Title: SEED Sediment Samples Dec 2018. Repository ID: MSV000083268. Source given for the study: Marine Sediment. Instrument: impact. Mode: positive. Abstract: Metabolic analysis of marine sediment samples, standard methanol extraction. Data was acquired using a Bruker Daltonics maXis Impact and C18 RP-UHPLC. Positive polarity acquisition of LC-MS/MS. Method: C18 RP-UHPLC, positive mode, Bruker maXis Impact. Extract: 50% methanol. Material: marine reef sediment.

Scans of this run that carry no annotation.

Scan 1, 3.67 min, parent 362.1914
**>30%** 362.193
**10-30%** 359.689, 330.665, 277.092, 233.071, 227.102, 207.055, 189.042, 133.090, 114.092

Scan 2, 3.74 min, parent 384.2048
**>30%** 384.204
**<10%** 261.126, 133.092, 90.061, 89.061

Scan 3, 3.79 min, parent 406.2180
**>30%** 406.217
**<10%** 403.711, 403.209, 251.073, 177.109, 133.084, 89.059

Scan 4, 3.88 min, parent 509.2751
**>30%** 509.274
**10-30%** 506.266
**<10%** 507.770, 507.273, 506.769, 484.255, 457.829, 437.238, 393.210, 287.058, 261.136, 133.085, 101.064, 89.060

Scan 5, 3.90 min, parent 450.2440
**>30%** 450.245
**10-30%** 447.235
**<10%** 196.081, 177.112, 166.089, 133.086, 89.060

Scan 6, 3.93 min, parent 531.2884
**>30%** 531.287
**<10%** 528.778, 528.283, 525.291, 481.262, 437.244, 393.208, 187.096

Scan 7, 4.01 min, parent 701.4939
**>30%** 701.493
**<10%** 644.012

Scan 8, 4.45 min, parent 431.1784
**>30%** 431.178
**10-30%** 287.063, 124.937
**<10%** 425.161, 288.068, 185.115

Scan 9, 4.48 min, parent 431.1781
**>30%** 431.178
**10-30%** 287.063, 124.937
**<10%** 288.067, 185.114

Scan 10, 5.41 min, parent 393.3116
**>30%** 393.311, 375.303, 266.248
**10-30%** 376.302, 267.250
**<10%** 231.212, 196.172, 161.131, 135.118, 107.088, 105.069, 80.947

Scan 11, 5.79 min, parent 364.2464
**>30%** 364.246
**<10%** 332.216

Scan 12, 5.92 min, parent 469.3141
**>30%** 469.314
**10-30%** 259.115
**<10%** 467.297, 365.270, 363.252, 322.248, 321.233, 319.220, 261.129, 260.117, 215.089, 173.079, 171.063
